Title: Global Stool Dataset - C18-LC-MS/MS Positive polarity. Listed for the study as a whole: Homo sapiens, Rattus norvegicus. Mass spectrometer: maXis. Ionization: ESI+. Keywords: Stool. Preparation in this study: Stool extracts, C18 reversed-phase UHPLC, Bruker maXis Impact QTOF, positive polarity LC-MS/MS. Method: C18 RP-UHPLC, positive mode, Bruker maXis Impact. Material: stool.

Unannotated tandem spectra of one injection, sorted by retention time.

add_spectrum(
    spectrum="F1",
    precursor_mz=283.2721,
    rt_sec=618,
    peaks=[(135.1202, 999), (121.1045, 824), (149.1370, 806), (107.0887, 721), (163.1531, 582), (109.1048, 467), (95.0891, 328), (97.0678, 311), (111.0831, 283), (93.0722, 271), (139.1151, 267), (177.1692, 266), (125.1000, 253), (91.0587, 224), (153.1316, 211), (97.1045, 197), (247.2484, 179), (167.1474, 154), (191.1845, 147), (181.1621, 132), (195.1784, 130), (136.1246, 115), (205.2015, 112), (265.2612, 110), (123.1206, 104), (108.0936, 101), (164.1566, 100), (150.1398, 99)]
)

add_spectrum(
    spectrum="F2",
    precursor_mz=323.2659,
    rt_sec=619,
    peaks=[(135.1202, 999), (149.1373, 845), (163.1511, 776), (247.2502, 662), (107.0873, 616), (323.2628, 560), (121.1056, 464), (191.1842, 443), (139.1158, 433), (181.1660, 431), (265.2569, 429), (109.1034, 379), (153.1321, 375), (205.2054, 372), (195.1792, 354), (111.0835, 339), (248.2561, 329), (137.1346, 323), (123.1191, 314), (165.1681, 308), (209.1960, 308), (167.1460, 262), (151.1531, 258), (93.0748, 254), (97.1034, 248), (177.1665, 248), (108.0892, 239), (95.0885, 231)]
)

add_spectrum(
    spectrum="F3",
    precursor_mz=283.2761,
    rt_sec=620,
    peaks=[(135.1208, 999), (121.1049, 915), (149.1364, 769), (107.0892, 728), (163.1523, 465), (97.0678, 423), (109.1045, 410), (95.0890, 397), (139.1152, 367), (111.0839, 334), (177.1690, 319), (153.1316, 315), (125.0997, 307), (93.0737, 307), (97.1046, 293), (247.2469, 259), (167.1474, 242), (191.1848, 196), (136.1238, 181), (123.1205, 151), (91.0580, 149), (111.1197, 144), (181.1635, 137), (105.0734, 119), (209.1961, 107), (195.1795, 106), (165.1672, 101), (122.1069, 95)]
)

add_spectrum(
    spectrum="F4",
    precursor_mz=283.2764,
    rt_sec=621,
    peaks=[(107.0893, 999), (135.1205, 960), (121.1049, 799), (149.1366, 751), (95.0889, 514), (109.1044, 465), (97.0679, 407), (93.0731, 400), (163.1518, 380), (111.0837, 370), (177.1681, 330), (153.1314, 305), (139.1151, 290), (97.1041, 263), (125.0996, 233), (91.0575, 229), (191.1841, 179), (123.1211, 170), (167.1484, 162), (247.2495, 155), (111.1191, 142), (105.0736, 138), (108.0922, 132), (150.1404, 126), (181.1629, 118), (136.1244, 108), (205.1993, 97), (122.1088, 97)]
)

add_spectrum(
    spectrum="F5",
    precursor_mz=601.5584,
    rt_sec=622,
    peaks=[(283.2727, 999), (265.2613, 980), (247.2497, 590), (149.1368, 186), (284.2751, 186), (163.1528, 173), (153.1319, 170), (266.2637, 163), (135.1209, 163), (167.1478, 151), (139.1161, 147), (177.1685, 132), (181.1639, 126), (248.2525, 117), (195.1799, 112), (191.1847, 97), (125.1002, 95), (185.1586, 93), (209.1959, 90), (121.1049, 90), (199.1750, 89), (213.1908, 81), (171.1427, 80), (157.1268, 78), (227.2069, 72), (143.1106, 69), (109.1047, 62), (111.1203, 57)]
)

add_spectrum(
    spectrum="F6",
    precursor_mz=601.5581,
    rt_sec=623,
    peaks=[(283.2720, 999), (265.2606, 853), (247.2494, 564), (149.1368, 188), (135.1208, 174), (284.2751, 174), (266.2638, 173), (153.1317, 168), (139.1158, 156), (163.1526, 143), (167.1475, 136), (181.1636, 123), (177.1685, 118), (195.1799, 116), (248.2524, 109), (191.1844, 102), (121.1051, 97), (185.1586, 96), (125.0998, 90), (199.1745, 89), (213.1904, 88), (171.1423, 87), (209.1955, 84), (157.1266, 74), (227.2064, 68), (143.1105, 66), (109.1047, 60), (111.1202, 54)]
)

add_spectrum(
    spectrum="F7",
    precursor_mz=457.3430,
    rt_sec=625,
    peaks=[(165.0955, 999), (457.3398, 292), (166.0984, 119), (137.0996, 75), (149.1000, 64)]
)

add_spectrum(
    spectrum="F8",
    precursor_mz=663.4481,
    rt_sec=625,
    peaks=[(663.4492, 999), (605.4445, 53), (345.1845, 20), (363.2066, 20), (341.1899, 16), (661.4559, 15), (605.5088, 11), (561.4034, 11), (347.1846, 10), (607.4320, 10), (332.2424, 10), (99.0507, 9), (213.2227, 9), (273.0860, 9), (660.4603, 9), (315.1364, 9), (658.8814, 9), (323.2692, 9), (659.4572, 9), (366.2813, 8), (302.1469, 8), (342.1979, 8), (387.4077, 8), (256.9809, 7), (377.1938, 7), (505.2868, 7), (606.4369, 7), (274.0878, 7)]
)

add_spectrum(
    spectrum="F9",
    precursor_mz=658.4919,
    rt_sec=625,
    peaks=[(355.2031, 999), (103.0424, 725), (337.1883, 686), (356.2048, 392), (338.1948, 391), (185.0160, 371), (299.1233, 366), (339.1882, 358), (133.0892, 288), (199.0325, 262), (357.1997, 254), (271.0906, 250), (177.1151, 223), (341.1866, 220), (658.4935, 207), (655.4541, 201), (215.0611, 195), (340.1910, 185), (207.1282, 182), (641.4831, 171), (217.0596, 166), (170.9964, 163), (335.1610, 153), (235.1186, 135), (301.1197, 135), (358.1933, 123), (221.1696, 121), (273.0859, 121)]
)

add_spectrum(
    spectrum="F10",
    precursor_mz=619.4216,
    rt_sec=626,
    peaks=[(619.4217, 999), (323.2636, 282), (561.4135, 83), (319.2330, 76), (321.2452, 37), (562.4119, 21), (320.2380, 18), (617.4306, 17), (301.1667, 16), (324.2680, 14), (540.0216, 13), (187.1522, 12), (203.1832, 9)]
)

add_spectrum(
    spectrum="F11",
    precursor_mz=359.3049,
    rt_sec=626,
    peaks=[(149.1360, 999), (135.1206, 915), (121.1048, 685), (163.1522, 516), (359.3067, 464), (107.0888, 400), (109.1049, 393), (147.1203, 319), (95.0888, 297), (177.1678, 275), (195.1431, 258), (177.1324, 232), (263.2099, 228), (181.1275, 220), (136.1223, 193), (161.1367, 189), (235.1741, 185), (203.1847, 184), (151.1161, 183), (323.2782, 178), (341.2986, 178), (123.1218, 178), (175.1514, 159), (159.1205, 158), (149.1002, 157), (173.1371, 157), (133.1050, 152), (189.1707, 152)]
)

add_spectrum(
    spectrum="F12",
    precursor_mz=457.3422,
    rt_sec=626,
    peaks=[(165.0956, 999), (457.3413, 155), (137.0991, 101), (166.0984, 97), (149.0995, 66), (109.1056, 36)]
)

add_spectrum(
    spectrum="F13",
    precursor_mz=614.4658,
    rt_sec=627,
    peaks=[(103.0419, 999), (133.0886, 250), (169.1996, 235), (131.0719, 225), (567.3197, 225), (247.2531, 207), (207.1296, 206), (127.1506, 202), (175.1018, 199), (313.2192, 190), (121.0896, 180), (177.1184, 171), (597.4196, 161), (429.2357, 159), (145.0637, 158), (257.2580, 155), (147.0694, 152), (213.2256, 150), (319.2350, 150), (191.0939, 146), (301.2831, 142), (327.2422, 137), (219.1290, 136), (163.1019, 124), (265.1642, 123), (140.0723, 118), (147.1051, 116), (203.1495, 114)]
)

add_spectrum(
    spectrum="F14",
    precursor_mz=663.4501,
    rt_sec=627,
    peaks=[(663.4485, 999), (363.2973, 151), (661.4537, 78), (361.2744, 53), (341.1910, 50), (359.2512, 50), (203.0381, 44), (180.1171, 42), (605.4261, 40), (365.2892, 39), (345.1742, 38), (468.4074, 38), (133.0999, 37), (273.1026, 36), (360.2661, 35), (365.2306, 34), (363.2058, 33), (364.3019, 32), (274.3379, 30), (366.2857, 30), (111.0832, 29), (327.2350, 28), (148.9948, 28), (124.1130, 28), (261.1497, 27), (303.1096, 27), (661.3971, 27), (361.1945, 27)]
)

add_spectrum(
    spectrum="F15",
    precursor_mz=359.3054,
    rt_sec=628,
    peaks=[(135.1209, 999), (149.1360, 837), (109.1050, 608), (359.3031, 533), (163.1514, 521), (121.1032, 469), (107.0896, 466), (147.1207, 453), (151.1158, 390), (249.1910, 330), (159.1203, 290), (133.1047, 265), (123.1194, 264), (175.1531, 251), (161.1376, 248), (95.0886, 243), (119.0893, 203), (189.1698, 201), (263.2063, 201), (177.1298, 196), (177.1699, 195), (323.2819, 195), (213.1686, 189), (187.1505, 185), (203.1871, 182), (217.1999, 177), (201.1712, 171), (195.1442, 170)]
)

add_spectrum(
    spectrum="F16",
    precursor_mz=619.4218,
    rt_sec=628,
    peaks=[(619.4217, 999), (323.2651, 482), (321.2495, 197), (319.2334, 135), (561.4170, 98), (320.2338, 38), (341.2610, 38), (617.4464, 35), (313.2162, 32), (327.2289, 32), (351.9657, 31), (540.0276, 26), (617.4073, 24), (185.1389, 23), (311.2154, 22), (157.1255, 22), (469.3376, 22), (558.0319, 21), (187.1588, 21), (562.4132, 21), (363.2927, 21), (109.1054, 21), (343.2467, 20), (163.1454, 20), (133.1077, 19), (165.0978, 19), (415.9967, 19), (303.2285, 19)]
)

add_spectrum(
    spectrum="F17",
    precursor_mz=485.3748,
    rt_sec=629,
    peaks=[(485.3731, 999), (321.2857, 255), (147.1175, 49), (145.1035, 46), (321.2225, 46), (185.1432, 46), (269.1566, 44), (483.3235, 44), (211.1456, 42), (429.3448, 41), (133.0878, 40), (327.2422, 40), (323.2983, 38), (323.1356, 37), (383.3458, 37), (149.0984, 36), (291.2370, 35), (149.1372, 34), (207.1441, 34), (466.3323, 34), (215.1527, 34), (322.2857, 33), (159.1194, 31), (195.1165, 31), (407.2936, 31), (171.0865, 30), (269.2424, 30), (482.3798, 29)]
)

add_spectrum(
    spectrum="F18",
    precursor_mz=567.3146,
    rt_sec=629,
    peaks=[(567.3152, 999), (508.2970, 35), (509.3005, 15), (538.2708, 11), (435.2655, 10), (551.2784, 10), (539.2774, 8), (449.2852, 8), (552.2845, 8), (494.2812, 7), (549.2994, 7), (565.3524, 7), (479.2643, 7), (357.2442, 6), (103.0450, 6), (553.2880, 6), (495.2971, 6), (163.1015, 5), (507.2864, 5), (133.0885, 5), (194.0935, 5), (480.3233, 5)]
)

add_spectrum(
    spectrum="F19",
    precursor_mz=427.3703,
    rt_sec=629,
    peaks=[(165.0960, 999), (166.0975, 119), (205.1283, 82), (163.0788, 72), (151.0785, 71), (149.1004, 51), (137.0988, 50), (109.1019, 37), (339.2317, 35), (177.0939, 34), (191.1139, 34)]
)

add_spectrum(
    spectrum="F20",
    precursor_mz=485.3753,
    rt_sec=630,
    peaks=[(485.3726, 999), (321.2860, 272), (322.2944, 73), (483.3626, 49), (233.1976, 40), (165.1059, 39), (299.2535, 39), (252.2144, 39), (149.1043, 37), (273.2202, 36), (118.0722, 35), (173.1395, 34), (248.1522, 34), (313.2550, 32), (217.1636, 31), (482.4466, 30), (265.2263, 30), (72.9748, 29), (245.1447, 28), (429.2433, 28), (96.0913, 27), (102.0687, 27), (155.0138, 27), (135.1194, 27), (473.7885, 27), (109.0315, 26), (179.1431, 26), (190.1289, 26)]
)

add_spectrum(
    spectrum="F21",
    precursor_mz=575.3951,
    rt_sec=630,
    peaks=[(575.3961, 999), (517.3833, 117), (518.3806, 111), (573.4047, 86), (359.3101, 54), (145.1078, 40), (205.1220, 35), (573.3290, 32), (169.1265, 31), (189.1297, 27), (320.1201, 27), (277.2156, 27), (321.2405, 27), (109.1083, 26), (111.0311, 26), (301.1479, 26), (205.1750, 25), (135.1224, 25), (282.1602, 25), (351.2270, 25), (252.1891, 24), (160.1178, 24), (284.1527, 24), (402.3946, 24), (236.0811, 24), (375.7023, 24), (449.9318, 24), (253.1655, 23)]
)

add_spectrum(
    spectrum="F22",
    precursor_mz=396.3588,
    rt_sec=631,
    peaks=[(337.1944, 999), (185.0155, 981), (203.0239, 898), (189.0069, 833), (335.1754, 833), (355.2047, 780), (338.1912, 762), (145.1046, 721), (132.1051, 644), (190.0908, 633), (119.0895, 626), (159.1204, 609), (339.2261, 609), (133.1086, 603), (199.0276, 591), (213.0466, 585), (156.9819, 579), (284.1613, 579), (201.1714, 573), (212.1116, 561), (272.1334, 561), (171.0031, 556), (254.1641, 544), (273.1352, 532), (143.0030, 473), (173.0093, 473), (173.0440, 473), (394.2340, 473)]
)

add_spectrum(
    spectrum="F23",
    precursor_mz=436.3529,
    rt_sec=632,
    peaks=[(436.3528, 999), (140.0706, 520), (337.1925, 488), (137.1358, 452), (323.2685, 404), (165.0931, 397), (177.0948, 358), (241.0582, 342), (355.2037, 315), (243.1468, 301), (185.0127, 269), (259.0683, 258), (225.0617, 251), (189.0166, 246), (173.1316, 242), (395.2646, 240), (212.0519, 233), (135.1175, 230), (237.1726, 224), (151.0783, 221), (175.0343, 221), (371.2151, 221), (254.1463, 212), (199.0317, 205), (191.1098, 196), (339.1978, 189), (155.9932, 187), (224.1353, 187)]
)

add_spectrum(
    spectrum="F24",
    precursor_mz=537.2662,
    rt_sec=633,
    peaks=[(537.2657, 999), (478.2516, 101), (479.2550, 26), (419.2289, 20), (480.2603, 20), (149.0993, 19), (326.0472, 17), (177.1326, 17), (406.2245, 14), (434.2464, 14), (131.0896, 14), (415.7374, 14), (535.3589, 13), (187.0678, 13), (201.1691, 13), (405.2171, 13), (481.3861, 13), (165.0950, 12), (465.2351, 12), (464.2318, 12), (534.3914, 11), (277.2253, 11), (432.2603, 11), (433.2540, 11), (459.2297, 11), (175.1842, 11), (439.1105, 11), (519.3521, 11)]
)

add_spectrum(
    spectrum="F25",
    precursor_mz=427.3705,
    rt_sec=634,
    peaks=[(165.0961, 999), (205.1279, 112), (166.0984, 101), (137.0993, 66), (109.1044, 41)]
)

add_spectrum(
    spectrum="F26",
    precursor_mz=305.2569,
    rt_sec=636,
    peaks=[(201.1691, 999), (287.2450, 574), (159.1212, 296), (131.0915, 240), (145.1063, 234), (185.1350, 231), (173.1355, 221), (202.1747, 209), (147.1218, 197), (157.1065, 196), (133.1053, 193), (119.0886, 189), (269.2324, 183), (189.1697, 176), (288.2460, 170), (213.1703, 168), (107.0891, 146), (205.1923, 146), (180.1043, 132), (186.1424, 130), (120.0886, 125), (105.0735, 124), (177.1728, 122), (174.1486, 121), (205.1656, 120), (175.1551, 116), (123.1182, 113), (111.1228, 110)]
)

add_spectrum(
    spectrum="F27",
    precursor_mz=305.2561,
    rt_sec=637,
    peaks=[(201.1686, 999), (173.1385, 375), (145.1048, 360), (107.0896, 319), (185.1384, 266), (203.1477, 261), (159.1202, 258), (269.2407, 243), (119.0902, 236), (287.2490, 214), (131.0885, 196), (91.0572, 188), (109.1039, 187), (133.1068, 187), (147.1220, 175), (180.1060, 173), (288.2543, 158), (146.1086, 146), (105.0750, 140), (191.1463, 140), (228.1890, 138), (135.1231, 137), (305.2526, 132), (187.1526, 129), (157.1045, 121), (120.0925, 119), (227.1820, 117), (121.1056, 111)]
)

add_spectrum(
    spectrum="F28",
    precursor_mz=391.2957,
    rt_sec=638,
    peaks=[(137.0635, 999), (177.0965, 567), (191.1120, 287), (163.0797, 231), (178.0987, 108), (138.0681, 98), (165.0951, 60), (109.0693, 58), (373.2861, 40), (121.1076, 37), (205.1270, 35), (151.0780, 31), (192.1137, 31), (149.1028, 30)]
)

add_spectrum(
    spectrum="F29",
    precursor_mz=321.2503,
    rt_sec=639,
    peaks=[(321.2483, 999), (201.1693, 204), (287.2497, 182), (111.1191, 119), (135.1198, 111), (95.0912, 109), (105.0774, 94), (134.1039, 94), (177.1354, 92), (171.1250, 89), (193.1271, 88), (191.1809, 84), (145.1036, 82), (193.0619, 82), (173.1384, 79), (149.1007, 75), (261.1214, 71), (285.1533, 70), (209.1950, 67), (132.1059, 66), (125.0940, 64), (128.0122, 64), (156.8531, 64), (139.1154, 63), (147.1380, 62), (157.1114, 62), (223.1306, 62), (263.2055, 62)]
)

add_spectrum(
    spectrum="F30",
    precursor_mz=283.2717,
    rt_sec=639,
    peaks=[(107.0877, 999), (135.1216, 976), (121.1043, 873), (139.1152, 753), (254.1463, 728), (95.0889, 540), (149.1371, 521), (109.1042, 490), (163.1535, 474), (177.1674, 435), (224.1362, 434), (93.0731, 428), (111.0827, 427), (123.1199, 418), (210.1221, 403), (191.1837, 390), (97.0681, 376), (167.1492, 356), (91.0575, 350), (225.1407, 342), (217.1260, 333), (247.2535, 314), (97.1069, 310), (211.1255, 252), (110.1094, 238), (231.1413, 236), (125.1007, 235), (153.1319, 227)]
)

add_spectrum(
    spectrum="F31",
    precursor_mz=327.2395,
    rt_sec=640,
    peaks=[(327.2384, 999), (284.3084, 146), (245.1646, 116), (251.1107, 112), (222.1312, 105), (149.1335, 98), (227.1183, 95), (117.0055, 94), (229.1750, 92), (121.1038, 91), (141.0368, 91), (228.0899, 91), (304.2708, 90), (300.9133, 88), (219.1226, 87), (177.0124, 84), (291.2748, 84), (307.2078, 84), (323.0718, 84), (97.1041, 83), (121.0663, 83), (176.1513, 83), (159.1243, 81), (171.0885, 81), (215.1070, 81), (270.2843, 81), (106.0776, 80), (201.1660, 80)]
)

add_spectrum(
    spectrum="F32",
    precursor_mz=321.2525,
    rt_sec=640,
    peaks=[(201.1699, 999), (165.0974, 925), (105.0742, 782), (173.1374, 782), (137.0986, 739), (135.1148, 670), (123.1216, 652), (287.2448, 571), (305.2544, 559), (149.1368, 528), (171.0871, 509), (259.1687, 490), (145.1044, 466), (111.0792, 447), (249.1049, 447), (310.2461, 447), (147.1251, 441), (187.0688, 434), (151.0816, 416), (157.1195, 416), (160.1236, 416), (95.0895, 410), (179.0678, 410), (179.1636, 410), (201.0981, 403), (126.0361, 391), (153.1286, 391), (203.1781, 391)]
)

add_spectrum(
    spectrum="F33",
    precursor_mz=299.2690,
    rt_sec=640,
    peaks=[(141.1314, 999), (123.1201, 602), (95.0892, 506), (109.1047, 425), (107.0882, 394), (147.1205, 337), (133.1048, 291), (161.1376, 287), (253.2601, 268), (169.1640, 266), (105.0732, 195), (245.2333, 194), (235.2482, 174), (119.0879, 169), (137.1369, 161), (135.1206, 154), (121.1044, 143), (175.1527, 140), (91.0574, 140), (263.2428, 138), (97.1044, 124), (110.1087, 123), (151.1500, 121), (163.1512, 101), (149.1351, 97), (189.1681, 93), (183.1782, 90), (165.1338, 88)]
)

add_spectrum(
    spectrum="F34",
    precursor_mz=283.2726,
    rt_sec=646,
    peaks=[(149.1366, 999), (135.1204, 882), (121.1059, 854), (107.0894, 846), (163.1530, 596), (109.1042, 542), (153.1324, 498), (139.1155, 445), (95.0896, 432), (177.1688, 428), (111.0850, 402), (93.0738, 372), (167.1481, 317), (97.0681, 290), (97.1053, 270), (105.0737, 260), (150.1392, 251), (108.0927, 249), (91.0574, 248), (125.0983, 215), (247.2493, 198), (181.1625, 191), (254.1504, 190), (111.1211, 169), (224.1360, 162), (136.1228, 161), (98.1092, 156), (265.2600, 153)]
)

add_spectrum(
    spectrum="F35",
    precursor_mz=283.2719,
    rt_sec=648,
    peaks=[(135.1210, 999), (163.1524, 805), (107.0886, 781), (149.1361, 755), (121.1052, 740), (109.1053, 545), (95.0895, 441), (125.0993, 427), (105.0719, 397), (177.1674, 386), (97.0690, 368), (93.0742, 339), (254.1517, 333), (111.0853, 331), (111.1223, 310), (247.2558, 295), (149.0316, 291), (217.1311, 266), (139.1146, 248), (97.1044, 247), (224.1359, 244), (191.1818, 238), (94.0820, 229), (153.1326, 226), (205.2011, 222), (209.1990, 215), (91.0583, 203), (137.1362, 202)]
)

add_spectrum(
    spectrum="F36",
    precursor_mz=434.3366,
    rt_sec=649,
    peaks=[(434.3361, 999), (165.0970, 774), (321.2481, 681), (177.0982, 449), (151.0775, 293), (355.2022, 286), (212.0512, 262), (165.1267, 225), (201.0506, 211), (135.1219, 208), (191.1077, 196), (241.0539, 196), (149.0972, 194), (152.0872, 187), (213.0510, 180), (322.2463, 173), (302.2570, 164), (299.1179, 159), (275.2088, 152), (137.0636, 148), (242.1768, 145), (153.0896, 136), (207.1236, 136), (268.7411, 136), (252.0593, 135), (371.3155, 135), (192.1195, 129), (337.1961, 129)]
)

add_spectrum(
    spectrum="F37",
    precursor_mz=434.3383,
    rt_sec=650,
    peaks=[(151.0797, 999), (152.0835, 327), (165.0954, 219), (191.1139, 167), (434.3365, 166), (321.2460, 141), (137.0641, 131), (205.1283, 107), (105.0733, 77), (149.0981, 75), (177.0930, 75), (192.1157, 72), (218.1344, 65), (337.1947, 61), (109.1064, 60), (161.1354, 59), (231.1432, 58), (295.2679, 58), (177.0072, 57), (221.1244, 56), (166.1006, 52), (203.0340, 52), (163.0764, 51), (135.0791, 50), (207.1092, 50), (162.1425, 49), (152.9764, 48), (159.1198, 48)]
)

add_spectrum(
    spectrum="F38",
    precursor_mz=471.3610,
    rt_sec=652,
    peaks=[(471.3604, 999), (321.2840, 176), (355.2375, 79), (469.3275, 68), (151.0761, 64), (468.3157, 61), (215.1893, 52), (169.1006, 48), (135.0817, 46), (321.2486, 46), (201.1687, 43), (255.2227, 43), (188.0766, 41), (119.0869, 41), (147.1216, 40), (236.2713, 37), (173.0639, 36), (177.0896, 36), (146.0669, 35), (343.2544, 35), (91.0721, 35), (259.1792, 34), (443.3184, 34), (72.9088, 33), (174.0580, 33), (252.1867, 33), (150.1381, 32), (273.1657, 32)]
)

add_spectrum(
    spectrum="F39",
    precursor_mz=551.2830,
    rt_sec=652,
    peaks=[(551.2849, 999), (523.2885, 392), (524.2919, 165), (495.2904, 88), (451.2642, 81), (536.2632, 61), (508.2611, 39), (423.2669, 38), (496.2956, 37), (463.2241, 32), (537.2660, 32), (449.2494, 26), (522.2803, 23), (525.2952, 23), (408.2405, 20), (424.2741, 20), (450.2600, 19), (452.2699, 19), (436.2400, 17), (477.2388, 14), (478.2454, 14), (421.2542, 13), (509.2609, 13), (435.2269, 13), (479.2939, 13), (479.2166, 12)]
)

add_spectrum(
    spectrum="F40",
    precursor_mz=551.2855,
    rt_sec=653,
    peaks=[(551.2855, 999), (523.2885, 414), (524.2917, 174), (495.2937, 112), (451.2641, 54), (496.2959, 48), (536.2608, 48), (525.2946, 41), (423.2682, 35), (508.2643, 34), (436.2399, 26), (522.2806, 25), (450.2565, 25), (449.2487, 22), (435.2346, 21), (463.2294, 20), (452.2672, 19), (537.2656, 17), (421.2446, 16), (535.2549, 16), (422.2560, 15), (477.2420, 15), (507.2594, 14), (509.2661, 13), (505.2718, 13), (424.2736, 13)]
)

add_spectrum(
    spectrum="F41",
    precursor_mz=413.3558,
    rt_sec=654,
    peaks=[(151.0806, 999), (191.1143, 501), (177.0967, 467), (205.1300, 230), (132.1048, 170), (123.0841, 161), (217.1322, 144), (137.0624, 136), (206.1317, 127), (203.1143, 115), (135.0843, 114), (190.0986, 108), (149.0567, 103), (109.0693, 91), (189.0955, 89), (163.1142, 87), (123.1185, 86), (377.2525, 86), (413.3529, 82), (69.9057, 81), (175.0799, 81), (192.1203, 81), (159.0814, 78), (162.0691, 78), (202.1084, 77), (231.1470, 75), (165.0941, 74), (95.0954, 73)]
)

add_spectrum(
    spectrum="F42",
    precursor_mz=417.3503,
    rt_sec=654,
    peaks=[(137.0637, 999), (165.0977, 257), (149.1006, 169), (151.0802, 152), (177.0986, 100), (123.0492, 95), (163.0789, 91), (138.0680, 87), (203.1125, 85), (185.0855, 85), (341.2736, 82), (373.2395, 75), (145.1074, 72), (188.0737, 71), (162.1341, 66), (242.1399, 61), (171.0785, 60), (299.2679, 60), (120.9736, 59), (161.0793, 59), (166.0999, 58), (314.0434, 58), (160.0974, 57), (279.1638, 57), (170.1075, 56), (174.9954, 56), (105.0741, 55), (125.1099, 54)]
)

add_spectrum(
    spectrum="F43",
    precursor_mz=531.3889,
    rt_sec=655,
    peaks=[(531.3813, 999), (529.3611, 507), (197.1918, 430), (473.3472, 266), (133.1038, 233), (147.1244, 181), (232.0976, 160), (162.1073, 155), (54.9101, 153), (143.0769, 150), (511.3482, 148), (198.1965, 143), (225.1927, 141), (384.6638, 141), (123.1226, 137), (157.0637, 134), (205.1291, 132), (139.1267, 129), (189.1690, 127), (252.1581, 127), (320.2098, 127), (163.8405, 125), (299.0548, 125), (88.8605, 123), (135.1417, 123), (121.1107, 120), (144.0128, 120), (225.1370, 120)]
)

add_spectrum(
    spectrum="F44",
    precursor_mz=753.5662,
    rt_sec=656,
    peaks=[(592.4569, 999), (593.4584, 589), (610.4705, 221), (321.2484, 139), (611.4633, 132), (594.4582, 130), (717.5406, 109), (328.1604, 96), (751.5517, 95), (165.0958, 77), (718.5476, 71), (166.0903, 68), (180.1096, 65), (425.3569, 63), (458.3419, 60), (733.5281, 56), (168.1138, 56), (455.3588, 51), (533.4557, 51), (595.4540, 50), (457.3368, 47), (610.5436, 44), (455.3041, 43), (299.1460, 40), (590.4404, 39), (166.1181, 39), (589.0928, 38), (593.5743, 38)]
)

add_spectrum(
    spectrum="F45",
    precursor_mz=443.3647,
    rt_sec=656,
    peaks=[(165.0965, 999), (149.1027, 103), (166.1004, 101), (177.1701, 77), (151.0798, 70), (203.1843, 63), (149.1353, 62), (121.1019, 58), (119.0914, 48), (137.0988, 41), (201.1695, 41), (109.1056, 41), (159.1214, 37), (137.1347, 36), (205.2032, 31), (133.1045, 31), (178.1663, 30)]
)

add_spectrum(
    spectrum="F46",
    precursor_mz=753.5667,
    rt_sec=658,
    peaks=[(592.4595, 999), (593.4588, 440), (610.4694, 209), (717.5397, 182), (165.0963, 142), (594.4636, 135), (611.4742, 107), (608.4429, 71), (593.5536, 66), (457.3431, 54), (322.2565, 50), (425.3521, 50), (612.4720, 50), (455.3263, 49), (718.5525, 49), (328.1650, 49), (321.2527, 48), (592.5901, 47), (178.0866, 47), (397.3405, 44), (166.1061, 42), (177.1059, 41), (595.4504, 41), (613.4587, 40), (453.3568, 40), (717.6349, 40), (329.1704, 38), (457.1562, 38)]
)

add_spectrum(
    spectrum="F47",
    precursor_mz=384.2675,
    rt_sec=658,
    peaks=[(135.0482, 999), (131.0539, 239), (283.1801, 232), (384.2665, 157), (161.0651, 156), (129.0739, 125), (136.0523, 117), (103.0589, 102), (187.0816, 101), (311.1759, 95), (145.0725, 81), (130.0789, 81), (123.0478, 77), (137.0459, 71), (149.0667, 71), (201.0996, 67), (107.0523, 65), (147.0864, 65), (163.0781, 62), (215.1133, 62), (145.1055, 61), (155.0765, 61), (249.1817, 60), (284.1754, 59), (228.1301, 57), (157.0693, 54), (199.0826, 54), (140.1277, 53)]
)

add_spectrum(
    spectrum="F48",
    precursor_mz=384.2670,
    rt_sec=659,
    peaks=[(135.0491, 999), (161.0641, 194), (187.0786, 175), (136.0527, 167), (384.2692, 120), (131.0544, 106), (149.0628, 90), (175.0817, 88), (107.0918, 80), (103.0565, 79), (107.0538, 75), (283.1760, 72), (143.0503, 70), (129.0784, 66), (159.0503, 56), (95.0888, 52), (169.1067, 50), (154.1274, 47), (177.0942, 47), (159.0842, 47), (225.1781, 46), (162.0662, 45), (215.1197, 44), (343.2392, 43), (173.0645, 42), (280.1552, 42), (185.0612, 39), (146.0720, 37)]
)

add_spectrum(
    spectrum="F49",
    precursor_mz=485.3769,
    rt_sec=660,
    peaks=[(485.3748, 999), (483.3598, 486), (321.2832, 170), (319.2734, 121), (273.2019, 94), (143.1130, 89), (307.1884, 88), (227.1883, 87), (133.0703, 86), (201.1416, 83), (95.0878, 80), (159.1175, 80), (137.0645, 79), (279.2343, 76), (158.9721, 75), (203.1358, 75), (322.2917, 75), (197.0971, 74), (133.0925, 72), (326.1174, 72), (211.1592, 71), (236.0762, 69), (243.2213, 69), (261.1355, 69), (131.0932, 68), (275.1339, 68), (173.1051, 67), (188.1288, 67)]
)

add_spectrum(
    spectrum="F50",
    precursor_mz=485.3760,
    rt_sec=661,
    peaks=[(485.3762, 999), (321.2839, 304), (483.3581, 220), (373.2504, 138), (121.1035, 113), (241.2008, 108), (137.1411, 105), (322.2898, 102), (175.1508, 95), (438.2090, 94), (217.0947, 83), (203.1393, 77), (245.1094, 74), (190.1761, 73), (191.1213, 72), (117.0716, 71), (195.1423, 70), (227.1310, 70), (283.2240, 70), (139.0800, 66), (188.0467, 66), (285.1967, 66), (147.1211, 64), (299.1067, 64), (441.2769, 64), (149.1065, 63), (175.1087, 63), (220.1543, 63)]
)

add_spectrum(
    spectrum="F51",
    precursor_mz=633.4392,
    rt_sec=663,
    peaks=[(633.4398, 999), (337.2182, 886), (355.2279, 658), (321.2493, 545), (373.2346, 353), (322.2521, 249), (374.2384, 209), (631.4711, 205), (356.2368, 185), (338.2242, 179), (319.2750, 176), (335.1364, 173), (327.2417, 166), (335.2310, 152), (335.2670, 145), (337.2775, 133), (333.2538, 121), (323.2536, 120), (284.1076, 115), (332.2350, 111), (135.1220, 104), (503.3562, 93), (552.7714, 93), (183.1397, 92), (221.1374, 91), (285.2211, 91), (317.2502, 91), (403.2933, 91)]
)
